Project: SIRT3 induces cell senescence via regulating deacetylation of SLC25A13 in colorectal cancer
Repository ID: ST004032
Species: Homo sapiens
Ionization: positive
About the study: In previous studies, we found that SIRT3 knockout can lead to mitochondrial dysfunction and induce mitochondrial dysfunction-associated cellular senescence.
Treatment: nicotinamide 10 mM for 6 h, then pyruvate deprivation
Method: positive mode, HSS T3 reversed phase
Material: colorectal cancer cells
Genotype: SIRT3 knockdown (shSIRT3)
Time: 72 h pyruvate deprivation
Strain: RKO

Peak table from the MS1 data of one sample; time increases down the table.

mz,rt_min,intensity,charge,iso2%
263.2354,12.94,8.9e5,-,-
538.5164,12.94,6.7e5,-,-
520.5062,12.94,3.2e5,-,-
101.0709,12.95,3.4e5,-,-
376.3163,12.98,1.7e6,1,-
501.3368,12.98,8.8e5,-,-
319.2977,12.98,5.5e5,-,-
147.0859,12.98,5.5e5,-,-
386.2666,12.98,4.9e5,-,-
96.8405,12.98,4.5e5,-,-
370.2753,12.98,4.1e5,-,-
83.0606,13.00,4.8e6,-,-
468.3869,13.00,1.5e6,-,-
242.2464,13.00,6.2e5,-,-
293.2820,13.00,5.9e5,-,-
513.4165,13.00,4.8e5,-,-
776.5742,13.00,3.8e5,-,-
425.3643,13.00,3.3e5,-,-
737.4975,13.00,3.1e5,-,-
496.4177,13.00,3.0e5,-,-
408.3661,13.00,2.9e5,-,-
380.3349,13.02,9.0e5,-,-
688.5170,13.02,5.4e5,1,-
147.0968,13.02,4.9e5,-,-
649.4455,13.03,5.7e5,-,-
693.4720,13.03,4.2e5,-,-
644.4905,13.05,6.0e5,1,-
621.3935,13.05,3.3e5,-,-
600.4643,13.06,9.4e5,1,-
605.4197,13.06,7.9e5,1,-
297.2884,13.06,3.5e5,-,-
123.0915,13.08,1.7e6,-,-
556.4387,13.08,1.3e6,1,-
561.3939,13.08,9.8e5,1,-
577.3646,13.08,8.9e5,1,-
367.3337,13.08,3.6e5,-,-
366.3709,13.10,3.3e6,1,-
473.3422,13.10,2.3e6,1,-
517.3682,13.10,1.8e6,1,-
512.4130,13.10,1.7e6,-,-
352.3188,13.10,5.0e5,-,-
469.3902,13.10,4.9e5,-,-
489.3160,13.10,4.8e5,-,-
363.3082,13.10,4.8e5,-,-
533.3422,13.10,3.9e5,-,-
298.3086,13.10,3.9e5,-,-
429.3156,13.11,2.7e6,1,-
385.2901,13.11,1.6e6,1,-
424.3607,13.11,1.3e6,-,-
341.2642,13.11,7.5e5,-,-
383.3495,13.11,6.7e5,-,-
452.3919,13.11,3.5e5,-,-
96.8415,13.13,5.6e5,-,-
383.3287,13.13,4.3e5,1,-
144.9814,13.14,3.3e6,-,-
308.1415,13.14,2.1e6,-,-
88.1122,13.14,4.6e5,-,-
297.2382,13.14,3.2e5,-,-
125.0898,13.16,4.8e6,-,-
362.2667,13.16,1.4e6,-,-
429.3701,13.16,5.7e5,1,-
124.0817,13.16,5.1e5,-,-
91.0543,13.16,5.0e5,-,-
287.2352,13.17,9.9e5,-,-
124.0912,13.17,5.1e5,-,-
386.3064,13.17,3.7e5,-,-
106.0776,13.17,3.6e5,-,-
312.3242,13.19,5.3e5,-,-
603.3793,13.19,4.1e5,-,-
226.2153,13.19,3.1e5,-,-
796.5191,13.19,3.0e5,-,-
518.3189,13.20,3.0e6,1,-
104.1069,13.20,2.1e6,-,-
798.5341,13.20,2.1e6,1,16
766.5680,13.20,2.0e6,1,-
828.5458,13.20,1.4e6,1,-
546.3500,13.20,1.1e6,1,-
770.5042,13.20,1.0e6,1,-
284.2931,13.20,1.0e6,-,-
700.4846,13.20,9.4e5,1,-
312.2513,13.20,8.7e5,-,-
794.5617,13.20,8.6e5,1,-
725.5530,13.20,8.6e5,-,-
714.5362,13.20,8.6e5,1,-
778.5304,13.20,7.0e5,1,-
698.4700,13.20,6.4e5,-,-
87.0623,13.20,5.8e5,-,-
89.8414,13.20,5.8e5,-,-
254.2464,13.20,5.5e5,-,-
788.5491,13.20,5.3e5,1,-
657.1748,13.20,5.2e5,-,-
283.2613,13.20,5.0e5,-,-
856.5766,13.20,4.9e5,1,-
764.5530,13.20,3.8e5,-,-
89.8398,13.20,3.2e5,-,-
742.4729,13.20,3.0e5,-,-
212.1998,13.20,3.0e5,-,-
744.4890,13.20,3.0e5,-,-
858.5910,13.20,2.9e5,-,-
728.5163,13.22,4.7e6,1,-
740.5515,13.22,4.5e6,1,14
804.5468,13.22,2.5e6,1,-
830.5617,13.22,1.9e6,1,-
255.2303,13.22,1.6e6,-,-
802.5306,13.22,1.5e6,1,-
86.9508,13.22,1.4e6,-,-
832.5797,13.22,1.3e6,1,-
776.5162,13.22,1.2e6,1,-
421.1080,13.22,1.1e6,-,-
792.5833,13.22,1.1e6,1,-
790.5679,13.22,1.0e6,1,-
824.5515,13.22,9.3e5,1,-
750.4990,13.22,8.8e5,1,-
816.5820,13.22,8.6e5,1,-
86.9492,13.22,8.3e5,-,-
738.5359,13.22,7.4e5,1,-
724.4841,13.22,6.8e5,1,-
854.5616,13.22,6.2e5,1,-
850.5485,13.22,6.1e5,-,-
83.8362,13.22,5.5e5,-,-
261.1294,13.22,5.3e5,-,-
685.4315,13.22,5.1e5,1,-
772.5189,13.22,4.8e5,-,-
814.5662,13.22,4.3e5,1,-
764.5164,13.22,4.1e5,1,-
465.1455,13.22,4.0e5,-,-
305.1553,13.22,4.0e5,-,-
87.0607,13.22,3.7e5,-,-
103.9553,13.22,3.4e5,-,-
768.4901,13.22,3.3e5,1,-
826.5290,13.22,3.2e5,-,-
89.9528,13.22,3.0e5,-,-
83.8348,13.22,3.0e5,-,-
390.3113,13.22,3.0e5,-,-
266.2463,13.22,2.9e5,-,-
102.1277,13.24,4.5e6,1,-
331.2613,13.24,1.9e6,-,-
769.5512,13.24,9.3e5,-,-
722.5508,13.24,5.9e5,-,-
301.2865,13.24,4.9e5,-,-
252.2307,13.24,4.1e5,-,-
198.1842,13.24,3.9e5,-,-
783.0641,13.24,3.7e5,-,-
712.4848,13.24,3.0e5,-,-
449.3576,13.24,3.0e5,-,-
481.3101,13.25,2.8e6,1,-
242.2464,13.25,2.0e6,1,-
502.2876,13.25,9.2e5,1,-
707.4885,13.25,4.4e5,-,-
663.4614,13.27,6.0e5,-,-
283.2729,13.27,3.4e5,-,-
217.1036,13.27,3.1e5,-,-
105.0422,13.28,4.5e6,1,-
575.4097,13.28,1.4e6,1,-
619.4355,13.28,1.2e6,1,-
90.9768,13.28,1.1e6,-,-
531.3840,13.30,2.3e6,1,-
331.2823,13.30,7.8e5,-,-
313.2719,13.30,5.2e5,-,-
771.5681,13.30,4.4e5,2,-
450.4281,13.30,3.5e5,-,-
422.3819,13.30,3.4e5,-,-
443.3318,13.31,3.4e6,1,-
399.3058,13.31,2.9e6,1,-
487.3579,13.31,2.8e6,1,8
355.2798,13.31,1.7e6,1,-
537.3075,13.31,1.3e6,1,-
515.3259,13.31,4.9e5,-,-
270.2776,13.33,9.4e5,-,-
658.5059,13.33,6.6e5,1,-
409.3805,13.33,3.4e5,-,-
311.2541,13.33,3.1e5,-,-
360.2546,13.33,3.0e5,-,-
298.3088,13.35,1.2e6,1,-
125.0898,13.36,3.9e6,1,-
123.0913,13.36,2.5e6,1,-
281.2459,13.36,1.8e6,-,-
263.2355,13.36,9.1e5,-,-
338.2669,13.36,6.8e5,-,-
352.2464,13.36,4.8e5,-,-
124.0823,13.36,4.6e5,-,-
178.1218,13.36,4.0e5,-,-
124.0827,13.36,3.8e5,-,-
570.4544,13.38,1.8e6,1,-
147.0856,13.38,1.1e6,-,-
614.4802,13.38,1.1e6,1,-
660.3992,13.38,4.1e5,-,-
384.3451,13.38,3.0e5,-,-
482.4027,13.39,3.2e6,1,-
526.4286,13.39,2.6e6,1,-
228.2310,13.39,1.8e6,-,-
297.2884,13.39,1.6e6,-,-
174.1269,13.39,4.1e5,-,-
438.3765,13.41,3.2e6,1,-
394.3506,13.41,2.5e6,1,-
357.2979,13.41,2.0e6,1,-
356.3503,13.41,5.2e5,-,-
377.3241,13.41,4.6e5,-,-
510.4852,13.41,3.8e5,-,-
358.2753,13.42,2.1e6,-,-
194.1166,13.42,1.9e6,-,-
350.3245,13.42,9.0e5,1,-
663.4488,13.42,6.4e5,1,-
162.1098,13.42,3.5e5,-,-
646.6096,13.42,3.1e5,-,-
330.2442,13.44,2.7e6,-,-
354.3345,13.44,1.5e6,-,-
312.3243,13.44,6.1e5,-,-
680.4764,13.44,4.4e5,-,-
502.2878,13.46,3.5e6,-,-
701.5543,13.46,2.2e6,-,-
282.2776,13.46,1.5e6,-,-
212.1423,13.46,1.4e6,-,-
546.3518,13.46,1.2e6,-,-
226.1578,13.46,1.0e6,-,-
184.0725,13.46,8.5e5,-,-
178.9898,13.47,5.3e6,-,-
290.1267,13.47,5.1e6,-,-
208.0383,13.47,5.0e6,-,-
125.9857,13.47,5.0e6,-,-
137.9978,13.47,4.9e6,-,-
268.6161,13.47,4.6e6,-,-
97.9914,13.47,4.5e6,-,-
133.0326,13.47,4.1e6,-,-
108.0227,13.47,4.1e6,-,-
133.5294,13.47,4.0e6,-,-
287.6307,13.47,3.9e6,1,73
201.9747,13.47,3.8e6,-,-
836.5388,13.47,3.6e6,1,-
188.9775,13.47,3.5e6,-,-
112.9665,13.47,3.3e6,-,-
165.9900,13.47,3.1e6,-,-
100.9565,13.47,2.7e6,-,-
339.2873,13.47,2.7e6,-,-
330.9138,13.47,2.6e6,-,-
142.9860,13.47,2.6e6,-,-
142.9904,13.47,2.6e6,-,-
195.0189,13.47,2.5e6,-,-
91.0087,13.47,2.5e6,-,-
108.5174,13.47,2.5e6,-,-
123.0484,13.47,2.5e6,-,-
142.9830,13.47,2.4e6,-,-
92.5035,13.47,2.4e6,-,-
130.0344,13.47,2.4e6,-,-
265.2512,13.47,2.4e6,-,-
113.5181,13.47,2.3e6,-,-
145.9798,13.47,2.3e6,-,-
255.6439,13.47,2.2e6,-,-
112.5162,13.47,2.1e6,-,-
211.0094,13.47,2.0e6,-,-
168.9796,13.47,2.0e6,-,-
508.3370,13.47,1.9e6,-,-
140.9609,13.47,1.9e6,-,-
125.9718,13.47,1.8e6,-,-
267.1176,13.47,1.8e6,-,-
184.0169,13.47,1.8e6,-,-
140.9845,13.47,1.7e6,-,-
203.9702,13.47,1.7e6,-,-
297.1452,13.47,1.5e6,-,-
132.0316,13.47,1.5e6,-,-
447.2348,13.47,1.3e6,-,-
327.9167,13.47,1.2e6,-,-
239.2356,13.47,1.2e6,-,-
134.5292,13.47,1.1e6,-,-
131.0211,13.47,1.1e6,-,-
98.5151,13.47,1.0e6,-,-
331.2824,13.47,9.8e5,-,-
125.9637,13.47,9.0e5,-,-
312.9410,13.47,8.9e5,-,-
123.0399,13.47,7.5e5,-,-
82.0528,13.47,7.2e5,-,-
244.9964,13.47,7.1e5,-,-
168.9931,13.47,6.5e5,-,-
174.9559,13.47,6.2e5,-,-
341.9217,13.47,5.7e5,-,-
599.4996,13.47,4.6e5,-,-
288.1291,13.48,5.2e6,2,-
166.9899,13.48,4.2e6,-,-
115.9637,13.48,4.2e6,-,-
198.0162,13.48,4.0e6,-,-
163.9899,13.48,3.7e6,-,-
100.5099,13.48,3.6e6,-,-
193.0055,13.48,2.3e6,-,-
120.5268,13.48,2.1e6,-,-
160.9828,13.48,2.1e6,-,-
243.0010,13.48,1.6e6,-,-
200.0116,13.48,1.4e6,-,-
110.0155,13.48,1.3e6,-,-
203.0207,13.48,1.2e6,-,-
400.7613,13.48,1.2e6,-,-
788.5400,13.48,1.1e6,-,-
195.0080,13.48,1.0e6,-,-
237.0188,13.48,9.8e5,-,-
812.5378,13.48,9.2e5,-,-
308.6425,13.48,7.7e5,-,-
129.5239,13.48,7.0e5,-,-
90.0068,13.48,6.5e5,-,-
125.5290,13.50,3.0e6,-,-
90.0084,13.50,2.0e6,-,-
96.8409,13.50,1.6e6,-,-
137.0369,13.50,1.6e6,-,-
116.5239,13.50,1.4e6,-,-
369.3496,13.50,8.2e5,-,-
275.1215,13.50,8.0e5,-,-
466.2463,13.50,6.8e5,-,-
99.0108,13.50,6.6e5,-,-
421.2631,13.50,6.5e5,-,-
110.0588,13.50,6.1e5,-,-
392.7301,13.50,5.1e5,-,-
110.5201,13.51,4.5e6,-,-
242.0335,13.51,3.1e6,-,-
181.9769,13.51,3.0e6,-,-
407.7539,13.51,2.4e6,2,-
180.0209,13.51,2.0e6,-,-
221.0109,13.51,1.4e6,-,-
445.7326,13.51,1.4e6,-,-
119.0134,13.51,7.4e5,-,-
81.0450,13.51,7.3e5,-,-
171.0756,13.51,4.7e5,-,-
99.0137,13.53,4.0e6,-,-
88.5092,13.53,2.0e6,-,-
296.1448,13.53,1.7e6,-,-
393.7383,13.53,1.6e6,2,-
154.9825,13.53,1.3e6,-,-
155.9864,13.53,1.3e6,-,-
399.7615,13.53,9.1e5,-,-
267.1242,13.53,9.1e5,-,-
211.0028,13.53,5.6e5,-,-
400.2395,13.53,4.5e5,-,-
305.2459,13.53,3.7e5,-,-
170.9843,13.54,2.2e6,-,-
153.0102,13.54,2.1e6,-,-
310.1603,13.54,9.7e5,-,-
156.9752,13.54,8.2e5,-,-
145.9845,13.54,7.7e5,-,-
326.9185,13.54,6.9e5,-,-
173.0001,13.54,5.8e5,-,-
183.9812,13.54,4.9e5,-,-
313.9269,13.54,4.1e5,-,-
305.8979,13.54,3.6e5,-,-
155.0520,13.54,3.4e5,-,-
301.6531,13.54,3.1e5,-,-
97.5144,13.55,4.3e6,1,-
155.9899,13.55,3.9e6,1,-
97.9687,13.55,2.0e6,-,-
111.9681,13.55,2.0e6,-,-
140.9505,13.55,1.5e6,-,-
107.5173,13.55,1.2e6,-,-
129.9581,13.55,1.1e6,-,-
287.8871,13.55,1.0e6,-,-
179.9847,13.55,1.0e6,-,-
194.0205,13.55,9.7e5,-,-
110.0250,13.55,8.7e5,-,-
119.0250,13.55,8.3e5,-,-
137.9868,13.55,8.1e5,-,-
110.0570,13.55,8.0e5,-,-
175.4911,13.55,7.3e5,-,-
118.0648,13.55,6.1e5,-,-
196.9999,13.55,4.8e5,-,-
415.2591,13.55,4.8e5,-,-
110.0264,13.55,4.4e5,-,-
126.0295,13.55,3.4e5,-,-
180.9889,13.57,4.6e6,-,-
328.9135,13.57,4.5e6,-,-
168.4830,13.57,9.8e5,-,-
215.9785,13.57,9.6e5,-,-
136.9994,13.57,9.0e5,-,-
183.9846,13.57,8.5e5,-,-
318.8848,13.57,8.3e5,-,-
199.0284,13.57,5.8e5,-,-
222.0152,13.57,4.4e5,-,-
202.5083,13.58,8.1e5,-,-
158.0021,13.58,6.6e5,-,-
320.8827,13.58,3.2e5,-,-
110.5184,13.60,4.6e6,-,-
213.9817,13.60,2.3e6,-,-
110.0159,13.60,2.1e6,-,-
109.5239,13.60,1.7e6,-,-
154.9832,13.60,1.2e6,-,-
109.9833,13.60,7.6e5,-,-
114.9668,13.60,6.6e5,-,-
105.5198,13.60,3.1e5,-,-
84.0446,13.61,5.2e6,-,-
123.0549,13.61,2.8e6,-,-
77.9990,13.61,2.1e6,-,-
110.0598,13.61,1.0e6,-,-
109.9823,13.61,8.7e5,-,-
129.5352,13.61,6.0e5,-,-
154.9270,13.61,3.7e5,-,-
113.5175,13.61,3.7e5,-,-
161.4937,13.61,3.4e5,-,-
172.9555,13.62,3.4e6,-,-
114.0660,13.62,2.2e6,-,-
167.9977,13.62,1.1e6,-,-
139.9625,13.62,4.6e5,-,-
167.9812,13.64,1.1e6,-,-
96.9607,13.64,6.0e5,-,-
153.9975,13.64,5.2e5,-,-
304.8899,13.65,8.7e5,-,-
194.1167,13.65,3.8e5,-,-
